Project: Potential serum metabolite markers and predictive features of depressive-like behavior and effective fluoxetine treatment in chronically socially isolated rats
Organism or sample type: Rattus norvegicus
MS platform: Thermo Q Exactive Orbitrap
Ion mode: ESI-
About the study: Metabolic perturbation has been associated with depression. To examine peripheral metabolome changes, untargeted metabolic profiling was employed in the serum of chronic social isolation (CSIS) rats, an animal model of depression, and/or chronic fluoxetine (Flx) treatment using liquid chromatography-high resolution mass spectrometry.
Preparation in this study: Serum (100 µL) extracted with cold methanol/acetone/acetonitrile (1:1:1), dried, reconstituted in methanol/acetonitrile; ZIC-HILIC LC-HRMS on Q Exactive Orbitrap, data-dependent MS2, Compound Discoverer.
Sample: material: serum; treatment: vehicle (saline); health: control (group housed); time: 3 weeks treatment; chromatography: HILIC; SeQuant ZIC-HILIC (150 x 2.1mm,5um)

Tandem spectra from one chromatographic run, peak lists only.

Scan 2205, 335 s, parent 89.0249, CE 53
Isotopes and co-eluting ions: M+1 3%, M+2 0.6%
{"ms2": [[71.014, 2], [87.009, 2], [89.025, 100]]}

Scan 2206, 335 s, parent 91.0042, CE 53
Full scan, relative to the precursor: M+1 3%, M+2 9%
{"ms2": [[72.920, 100]]}

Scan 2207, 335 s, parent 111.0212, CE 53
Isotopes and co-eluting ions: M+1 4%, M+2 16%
{"ms2": [[68.594, 23], [70.776, 25], [80.698, 31], [94.263, 27], [111.021, 100]]}

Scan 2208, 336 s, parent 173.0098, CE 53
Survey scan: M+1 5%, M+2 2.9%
{"ms2": [[58.030, 65], [85.030, 90], [91.975, 100], [93.949, 36]]}

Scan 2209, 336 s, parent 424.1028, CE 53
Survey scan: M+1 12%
{"ms2": [[62.060, 18], [79.958, 100], [91.973, 32], [133.945, 26], [143.842, 23], [180.035, 45], [203.180, 21]]}

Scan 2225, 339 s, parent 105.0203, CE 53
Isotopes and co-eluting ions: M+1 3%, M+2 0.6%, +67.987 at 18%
{"ms2": [[59.014, 14], [72.993, 39], [75.009, 31], [105.020, 100]]}

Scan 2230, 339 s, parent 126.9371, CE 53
{"ms2": [[50.757, 61], [53.206, 57], [56.715, 67], [71.685, 67], [77.024, 72], [91.528, 75], [91.976, 100], [92.889, 93], [97.510, 81], [98.490, 77], [101.332, 79], [109.222, 88]]}

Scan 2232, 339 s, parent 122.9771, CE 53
{"ms2": [[53.874, 8], [65.157, 9], [79.958, 100], [90.326, 11], [94.982, 16], [104.818, 10], [119.435, 10], [122.977, 32]]}

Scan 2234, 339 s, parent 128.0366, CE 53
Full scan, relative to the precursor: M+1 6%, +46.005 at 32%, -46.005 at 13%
{"ms2": [[64.853, 37], [69.840, 35], [71.163, 36], [116.923, 53], [128.036, 100]]}

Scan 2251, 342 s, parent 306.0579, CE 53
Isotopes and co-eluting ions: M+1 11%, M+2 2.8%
{"ms2": [[61.988, 100], [67.023, 34], [259.732, 41], [292.905, 39]]}

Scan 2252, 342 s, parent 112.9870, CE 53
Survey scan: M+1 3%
{"ms2": [[53.693, 14], [56.755, 15], [63.803, 15], [68.996, 100], [76.824, 16]]}

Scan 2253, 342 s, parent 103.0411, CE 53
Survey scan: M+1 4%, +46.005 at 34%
{"ms2": [[59.014, 100], [62.848, 37], [71.452, 41], [72.012, 44], [74.625, 41], [94.613, 42], [103.041, 87]]}

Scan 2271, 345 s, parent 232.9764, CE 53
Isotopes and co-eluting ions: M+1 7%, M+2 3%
{"ms2": [[87.027, 5], [91.020, 6], [91.975, 11], [108.023, 30], [109.031, 100], [153.021, 36], [232.977, 11]]}

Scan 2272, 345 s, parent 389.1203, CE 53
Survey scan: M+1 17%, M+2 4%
{"ms2": [[61.988, 100], [165.813, 26], [220.011, 27], [234.732, 31], [329.237, 25], [361.945, 29]]}

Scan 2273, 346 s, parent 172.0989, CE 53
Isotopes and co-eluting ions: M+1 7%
{"ms2": [[91.973, 63], [109.897, 57], [110.099, 100], [115.077, 55]]}

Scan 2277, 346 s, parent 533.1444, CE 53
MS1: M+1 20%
{"ms2": [[91.972, 54], [160.042, 100], [236.104, 58], [239.998, 58], [265.984, 52], [418.003, 57], [502.480, 64]]}

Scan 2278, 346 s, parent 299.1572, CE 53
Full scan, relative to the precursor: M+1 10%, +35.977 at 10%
{"ms2": [[51.156, 88], [59.311, 86], [71.634, 83], [84.628, 80], [163.924, 98], [203.642, 100]]}

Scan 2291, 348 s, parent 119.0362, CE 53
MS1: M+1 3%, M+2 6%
{"ms2": [[59.296, 9], [72.993, 34], [75.009, 22], [88.586, 9], [95.178, 10], [96.174, 9], [106.434, 9], [119.036, 100]]}

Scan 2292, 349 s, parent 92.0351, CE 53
{"ms2": [[54.650, 17], [56.000, 21], [78.237, 18], [92.035, 100]]}

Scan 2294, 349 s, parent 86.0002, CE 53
{"ms2": [[64.597, 16], [70.435, 18], [74.022, 21], [81.369, 14], [83.404, 15], [86.000, 100]]}

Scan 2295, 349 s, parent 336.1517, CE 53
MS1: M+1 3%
{"ms2": [[59.014, 88], [125.077, 88], [127.092, 87], [128.017, 93], [175.070, 86], [180.942, 100]]}

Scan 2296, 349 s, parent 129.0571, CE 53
{"ms2": [[59.163, 79], [72.731, 75], [75.799, 77], [76.556, 83], [103.491, 84], [112.671, 100]]}

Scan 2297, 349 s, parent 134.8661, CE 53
{"ms2": [[91.972, 15], [91.977, 29], [99.927, 19], [134.867, 100]]}

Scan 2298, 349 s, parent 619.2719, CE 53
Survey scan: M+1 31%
{"ms2": [[53.039, 81], [91.977, 100], [217.927, 68], [326.128, 93]]}

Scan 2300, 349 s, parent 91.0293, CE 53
{"ms2": [[50.890, 29], [51.982, 31], [54.298, 33], [55.977, 41], [56.190, 32], [59.499, 33], [67.677, 30], [74.439, 33], [80.679, 36], [91.030, 100]]}

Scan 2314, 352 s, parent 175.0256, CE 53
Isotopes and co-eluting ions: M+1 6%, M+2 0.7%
{"ms2": [[53.684, 9], [69.035, 15], [70.601, 9], [72.198, 11], [77.181, 11], [80.413, 9], [87.009, 100], [116.831, 13], [167.082, 11]]}

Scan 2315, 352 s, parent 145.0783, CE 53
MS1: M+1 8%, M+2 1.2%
{"ms2": [[52.921, 6], [76.879, 7], [78.970, 7], [91.973, 16], [91.978, 13], [145.078, 100]]}

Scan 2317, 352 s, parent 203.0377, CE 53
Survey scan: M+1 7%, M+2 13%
{"ms2": [[54.422, 14], [58.098, 17], [59.220, 18], [61.391, 15], [73.872, 17], [74.007, 15], [76.515, 18], [101.605, 16], [115.022, 100], [203.038, 65]]}

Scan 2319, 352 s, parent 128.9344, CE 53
{"ms2": [[63.084, 55], [67.065, 62], [76.980, 66], [85.030, 100], [115.110, 73]]}

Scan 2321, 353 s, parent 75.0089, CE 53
{"ms2": [[58.789, 24], [66.196, 23], [75.009, 100]]}

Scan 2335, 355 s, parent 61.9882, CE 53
{"ms2": [[61.988, 100]]}

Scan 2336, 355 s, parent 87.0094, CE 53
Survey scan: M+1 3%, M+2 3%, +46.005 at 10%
{"ms2": [[60.274, 23], [87.009, 100]]}

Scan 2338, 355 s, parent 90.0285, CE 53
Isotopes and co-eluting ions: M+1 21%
{"ms2": [[50.268, 4], [57.036, 4], [64.600, 4], [90.028, 100]]}

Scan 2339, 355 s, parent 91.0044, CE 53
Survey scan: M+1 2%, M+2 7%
{"ms2": [[50.994, 88], [56.078, 97], [68.588, 100], [72.233, 99]]}

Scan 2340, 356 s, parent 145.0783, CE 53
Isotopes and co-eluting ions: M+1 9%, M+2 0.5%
{"ms2": [[50.770, 88], [56.654, 87], [57.136, 84], [60.858, 82], [66.746, 79], [70.468, 85], [70.667, 94], [83.007, 100], [110.477, 99], [111.077, 97]]}

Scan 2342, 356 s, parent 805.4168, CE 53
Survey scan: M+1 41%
{"ms2": [[77.922, 13], [79.958, 100], [80.965, 13], [230.275, 12], [292.233, 15], [512.269, 69], [715.047, 16]]}

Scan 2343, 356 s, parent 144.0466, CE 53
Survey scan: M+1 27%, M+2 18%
{"ms2": [[52.754, 9], [57.992, 9], [59.398, 9], [83.604, 10], [91.975, 14], [107.622, 11], [118.599, 11], [144.047, 100]]}

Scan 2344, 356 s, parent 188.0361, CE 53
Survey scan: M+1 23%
{"ms2": [[82.538, 8], [82.678, 8], [111.565, 9], [113.738, 9], [118.044, 8], [130.313, 9], [144.047, 100]]}

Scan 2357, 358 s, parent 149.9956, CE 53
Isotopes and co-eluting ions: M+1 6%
{"ms2": [[52.145, 27], [68.352, 25], [70.123, 27], [79.829, 32], [106.006, 43], [119.518, 35], [131.506, 31], [149.996, 100]]}

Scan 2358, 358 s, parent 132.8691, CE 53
{"ms2": [[52.973, 11], [53.959, 9], [53.992, 10], [66.901, 10], [71.014, 25], [72.993, 12], [91.975, 28], [115.005, 18], [132.869, 100]]}
